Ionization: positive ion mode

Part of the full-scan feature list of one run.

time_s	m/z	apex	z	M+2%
18	186.972	2.3e2	-	-
27	186.974	2.4e2	-	-
34	186.974	2.4e2	-	-
42	432.856	1.6e2	-	-
43	416.879	2.0e2	-	-
43	128.020	2.2e2	-	-
44	111.011	4.6e2	-	-
44	151.037	2.0e2	-	-
44	702.788	3.1e2	1	59
44	414.878	2.6e2	1	-
44	398.902	2.4e2	1	66
44	312.917	2.2e2	1	38
44	558.851	2.0e2	-	-
44	686.809	1.7e2	1	101
44	557.850	1.6e2	-	-
45	458.849	1.8e3	1	26
45	474.828	1.4e3	1	12
45	344.870	1.2e3	1	-
45	588.809	1.1e3	1	29
45	110.001	1.1e3	-	-
45	442.874	7.9e2	1	40
45	572.833	7.7e2	1	45
45	328.894	7.5e2	1	22
45	604.789	5.2e2	-	-
45	199.940	5.1e2	-	-
45	200.937	4.9e2	-	-
45	718.768	3.4e2	1	40
45	556.855	2.8e2	-	-
45	216.949	2.2e2	-	-
45	606.814	1.7e2	-	-
45	198.931	1.5e3	-	-
45	125.982	8.9e2	-	-
45	112.007	4.7e2	-	-
45	239.964	2.9e2	-	-
45	462.846	1.9e2	1	-
45	218.911	1.9e2	-	-
45	110.262	1.9e2	-	-
45	478.824	1.8e2	-	-
45	215.923	1.7e2	-	-
45	110.317	1.7e2	-	-
45	114.990	1.5e2	-	-
46	214.909	1.7e3	-	-
46	182.959	8.9e2	-	-
46	223.987	7.7e2	-	-
46	184.960	3.8e2	1	-
46	183.963	3.2e2	-	-
46	225.986	3.1e2	1	-
46	146.165	2.9e2	-	-
46	224.990	2.7e2	-	-
46	200.973	2.4e2	-	-
46	708.757	1.8e2	-	-
46	334.851	2.3e2	-	-
46	464.813	2.2e2	-	-
47	664.743	2.5e2	-	-
47	366.860	2.2e2	-	-
47	666.752	1.5e2	-	-
48	320.863	1.3e3	1	45
48	450.823	4.0e2	-	-
48	552.759	3.5e2	-	-
48	236.904	2.6e2	-	-
48	518.805	1.8e2	-	-
48	122.923	9.8e2	-	-
49	139.913	1.5e3	-	-
49	381.078	4.2e2	-	-
49	141.914	2.4e2	-	-
49	590.728	1.8e2	-	-
50	240.863	1.2e3	-	-
50	341.815	7.8e2	-	-
50	606.706	5.4e2	-	-
50	505.755	4.7e2	-	-
50	404.802	3.3e2	-	-
50	608.705	2.5e2	-	-
50	691.684	2.2e2	-	-
50	792.639	2.1e2	-	-
50	489.778	1.7e2	-	-
50	628.697	1.6e2	-	-
51	104.102	8.6e2	-	-
51	130.048	3.8e2	-	-
51	148.059	3.0e2	-	-
52	219.025	3.6e2	-	-
53	455.113	5.9e2	1	11
53	353.081	3.6e2	1	-
55	381.070	2.7e3	1	17
55	365.103	2.0e2	-	-
55	644.083	1.8e2	-	-
55	543.129	1.8e3	1	15
55	513.967	6.5e2	1	30
55	263.014	5.9e2	1	15
55	499.954	1.7e2	-	-
55	527.153	1.6e2	-	-
56	346.046	1.6e2	-	-
57	308.088	8.0e2	1	8
57	277.030	3.3e2	-	-
58	836.088	2.2e2	1	71
59	396.052	6.3e2	1	23
59	476.007	4.4e2	-	-
59	196.045	4.2e2	1	13
59	358.097	3.4e2	1	-
59	818.122	2.8e2	-	-
59	116.070	2.1e2	-	-
59	802.141	1.6e2	-	-
70	324.968	3.8e2	-	-
70	231.973	2.9e2	1	44
70	326.966	1.8e2	-	-
71	236.953	1.7e2	-	-
73	141.959	2.3e2	-	-
75	177.040	2.2e2	1	-
79	118.086	2.6e2	-	-
79	348.068	2.3e2	-	-
80	140.995	1.6e2	-	-
84	186.979	1.6e2	-	-
85	143.958	4.3e2	-	-
86	310.086	2.5e2	1	-
87	308.082	2.0e3	-	-
87	309.091	4.2e2	-	-
87	184.985	2.7e2	-	-
87	179.048	2.0e2	-	-
93	411.009	1.8e2	-	-
94	493.973	6.3e2	1	54
94	196.045	1.9e2	-	-
94	491.975	1.8e2	-	-
97	256.974	4.4e2	-	-
98	211.963	1.6e2	-	-
99	254.988	6.1e2	1	-
99	228.965	2.5e2	-	-
99	213.961	5.9e2	-	-
100	215.958	2.9e2	-	-
100	326.967	1.7e2	-	-
106	270.096	1.7e2	-	-
107	332.132	3.0e2	1	-
109	215.977	2.0e2	-	-
109	186.971	1.7e2	-	-
111	215.979	2.2e2	-	-
115	132.100	3.7e2	1	-
123	186.969	1.8e2	-	-
129	245.929	4.5e2	1	30
129	241.933	1.6e2	-	-
129	384.931	5.9e2	1	52
129	381.925	3.0e2	-	-
129	144.005	1.5e2	-	-
130	142.000	1.1e3	-	-
130	338.926	8.4e2	1	55
130	112.014	3.7e2	-	-
130	145.955	2.8e2	1	44
130	382.931	2.4e2	-	-
130	401.924	2.1e2	-	-
130	124.982	1.9e2	-	-
130	292.940	1.5e2	-	-
130	243.931	5.9e2	1	-
133	186.969	1.7e2	-	-
137	146.061	2.2e2	1	-
141	226.065	1.2e3	-	-
141	209.043	3.2e2	-	-
141	227.073	1.9e2	-	-
141	180.064	1.8e2	-	-
141	210.074	2.9e2	-	-
141	193.000	1.8e2	1	46
149	166.083	6.5e2	1	-
149	120.079	4.1e2	1	-
150	240.041	1.5e3	-	-
150	241.048	3.2e2	-	-
153	158.961	1.8e2	-	-
155	384.111	2.2e2	1	-
158	220.116	1.7e2	-	-
162	206.044	1.5e2	-	-
168	192.141	1.7e2	-	-
171	353.072	3.6e2	-	-
171	350.065	1.9e2	-	-
171	335.108	2.4e2	-	-
171	191.020	1.6e2	-	-
172	319.134	3.4e2	-	-
175	246.975	2.1e2	1	47
175	288.000	2.3e2	1	55
180	485.117	3.0e2	1	-
183	180.051	2.9e2	-	-
183	342.102	2.6e2	1	-
183	481.972	2.1e2	-	-
183	395.015	1.9e2	1	17
183	477.977	1.5e3	1	57
183	324.092	2.9e2	-	-
183	162.040	2.4e2	-	-
183	475.978	1.8e2	1	-
184	802.127	2.4e2	1	59
188	425.047	1.7e2	-	-
189	188.068	4.2e2	1	-
189	205.097	2.6e2	-	-
193	277.164	1.7e2	-	-
199	234.097	2.5e2	1	-
199	252.106	8.9e2	1	11
199	414.159	8.7e2	1	-
199	550.036	7.3e2	1	60
199	202.124	6.1e2	-	-
199	548.034	2.7e2	-	-
199	470.077	1.6e2	-	-
200	504.987	8.3e2	1	47
200	207.057	5.7e2	1	7
200	130.064	5.7e2	1	-
200	369.109	3.1e2	1	-
204	158.960	1.6e2	-	-
205	249.085	3.0e2	1	-
221	741.223	2.6e3	1	12
221	595.165	9.5e2	1	-
221	433.111	6.1e2	1	-
221	440.147	2.1e2	1	-
221	797.144	1.8e2	1	33
226	207.065	1.9e2	-	-
228	115.964	3.6e2	-	-
228	308.112	1.7e2	-	-
228	469.158	1.6e2	1	-
229	456.148	1.5e2	1	-
229	330.028	6.6e2	1	54
231	399.118	1.3e3	1	10
231	534.996	1.2e3	1	49
231	237.066	8.5e2	1	6
231	319.141	5.1e2	1	-
231	334.015	2.1e2	1	39
231	532.995	2.1e2	-	-
231	538.993	1.8e2	1	-
232	160.073	1.0e3	1	-
237	207.135	5.7e2	1	-
237	409.182	1.7e2	-	-
245	382.140	2.9e2	1	-
246	337.078	1.7e2	-	-
246	303.140	1.6e2	1	-
246	172.096	3.3e2	-	-
246	218.102	1.9e2	-	-
248	193.046	8.2e2	-	-
248	380.024	2.8e2	-	-
248	424.012	1.6e2	-	-
249	164.019	1.6e2	-	-
252	235.161	2.0e3	-	-
252	235.628	4.7e2	-	-
252	235.547	2.8e2	-	-
252	237.187	2.1e2	-	-
252	595.162	2.6e3	1	9
252	433.111	3.7e2	-	-
253	379.051	4.5e2	-	-
253	701.182	4.1e2	-	-
253	231.047	2.1e2	-	-
253	381.047	2.1e2	-	-
253	345.113	1.6e2	-	-
253	340.157	1.5e2	-	-
257	443.298	1.6e2	1	-
263	117.960	1.8e2	-	-
264	160.044	2.3e2	1	-
265	383.142	1.1e3	-	-
265	384.141	4.9e2	-	-
265	365.118	1.7e2	1	-
265	206.080	1.7e2	-	-
265	233.093	1.6e2	-	-
269	207.137	2.4e2	1	-
272	347.167	3.2e2	1	-
273	579.167	3.9e3	1	9
273	433.108	2.0e3	1	7
273	530.059	4.2e2	1	51
273	676.119	2.5e2	-	-
273	571.087	1.6e2	-	-
276	503.188	1.6e2	1	-
278	219.101	1.5e2	-	-
279	783.314	1.7e2	1	-
283	346.998	3.9e2	-	-
283	348.994	1.9e2	1	-
285	355.115	2.6e2	1	-
289	903.154	2.4e2	-	-
289	396.038	3.2e2	-	-
289	355.012	2.0e2	-	-
290	737.086	4.5e3	1	50
290	1077.170	2.1e3	1	55
290	735.087	8.6e2	1	-
290	363.066	6.8e2	1	7
290	1075.167	6.6e2	1	-
290	703.149	6.5e2	1	17
290	319.026	3.7e2	1	-
290	730.086	3.5e2	-	-
290	805.134	3.4e2	1	-
290	208.396	2.9e2	-	-
290	681.162	2.8e2	1	-
290	695.146	2.0e2	-	-
290	771.101	1.7e2	1	-
290	207.047	2.2e3	-	-
290	340.074	1.3e3	-	-
290	208.069	1.2e3	1	-
290	647.124	1.2e3	1	-
290	225.072	1.1e3	-	-
290	207.485	7.6e2	-	-
290	341.083	7.2e2	1	-
290	339.068	6.7e2	-	-
290	1417.256	6.2e2	1	63
290	207.981	5.8e2	-	-
290	323.074	5.7e2	1	-
290	175.037	5.5e2	-	-
290	207.409	5.5e2	-	-
290	207.687	3.8e2	-	-
290	1070.170	3.5e2	1	33
290	207.804	3.0e2	-	-
290	373.075	2.1e2	-	-
290	208.689	2.1e2	-	-
290	226.080	2.0e2	-	-
290	679.148	2.0e2	1	-
290	603.068	1.9e2	-	-
290	621.077	1.8e2	1	60
290	1074.170	1.7e2	-	-
291	379.046	2.9e2	-	-
291	655.219	2.0e2	-	-
291	325.054	1.6e2	-	-
291	394.041	7.2e2	-	-
291	438.031	5.4e2	1	49
291	353.016	4.4e2	-	-
291	436.024	1.8e2	-	-
292	231.976	3.4e2	-	-
292	763.162	1.8e2	-	-
292	233.971	1.7e2	-	-
294	182.189	3.9e2	-	-
294	435.023	2.3e2	-	-
294	864.974	1.6e2	1	56
294	861.987	1.5e2	-	-
295	737.086	5.4e3	1	50
295	207.052	2.0e3	-	-
295	397.002	1.6e3	1	49
295	735.089	1.1e3	1	-
295	730.085	6.6e2	1	24
295	363.066	6.5e2	1	-
295	358.111	5.3e2	1	-
295	379.041	4.1e2	-	-
295	703.149	4.1e2	1	-
295	734.084	3.9e2	-	-
295	531.029	3.2e2	1	50
295	395.008	3.2e2	-	-
295	436.016	3.1e2	1	-
295	207.487	2.9e2	-	-
295	207.984	1.8e2	-	-
295	721.063	1.6e2	1	-
295	743.093	1.5e2	-	-
295	860.995	1.5e2	-	-
295	748.099	1.7e2	-	-
295	721.055	1.6e2	1	-
296	690.197	3.6e2	1	-
296	350.113	1.3e3	1	9
296	178.033	7.9e2	1	16
296	574.034	6.3e2	1	57
296	114.036	6.1e2	1	9
296	160.042	3.6e2	1	-
297	279.959	1.7e2	-	-
299	573.274	1.7e2	1	-
314	520.029	3.6e2	-	-
314	522.023	1.9e2	-	-
322	575.178	2.9e2	1	-
323	184.986	1.7e2	1	-
325	143.960	2.2e2	-	-
340	603.284	1.6e2	1	13
341	665.286	2.7e2	1	-
349	192.051	1.9e2	-	-
356	635.276	2.8e2	1	-
358	534.043	1.0e3	1	50
358	236.113	6.4e2	1	-
358	398.166	3.4e2	1	12
358	454.087	3.3e2	1	52
358	218.105	1.8e2	-	-
358	451.079	1.6e2	-	-
358	538.040	1.6e2	-	-
358	325.109	4.0e2	1	-
358	355.116	3.0e2	1	-
358	337.109	1.9e2	-	-
358	292.032	1.6e2	-	-
366	543.208	1.7e2	1	-
367	115.964	3.8e2	1	-
374	342.264	2.2e2	1	-
379	397.044	4.6e2	1	50
379	543.211	2.9e2	1	-
380	525.200	2.9e2	1	-
380	543.207	2.7e2	1	-
380	599.130	1.9e2	1	-
394	397.042	2.3e2	1	46
405	117.961	1.8e2	-	-
426	163.038	3.8e2	-	-
449	220.169	2.5e2	-	-
449	277.239	1.8e2	-	-
480	408.990	1.7e2	-	-
481	521.117	2.4e2	1	44
491	477.228	1.9e3	1	42
500	234.097	3.9e2	1	14
515	220.169	1.8e2	-	-
557	288.289	1.7e2	-	-
595	209.189	2.0e2	-	-
601	337.234	3.1e2	1	6
604	191.179	1.9e2	-	-
605	253.215	2.4e2	-	-
606	135.117	1.6e2	-	-
608	381.259	3.4e2	-	-
609	376.305	1.6e2	-	-
646	100.507	5.0e2	-	-
660	456.675	2.1e2	-	-
715	613.411	6.5e2	-	-
715	416.187	1.9e2	2	-
716	496.340	1.7e2	-	-
716	614.415	2.6e2	1	-
729	675.229	1.8e2	-	-
730	657.223	3.4e2	1	38
730	673.232	2.1e2	-	-
736	673.224	1.8e2	-	-
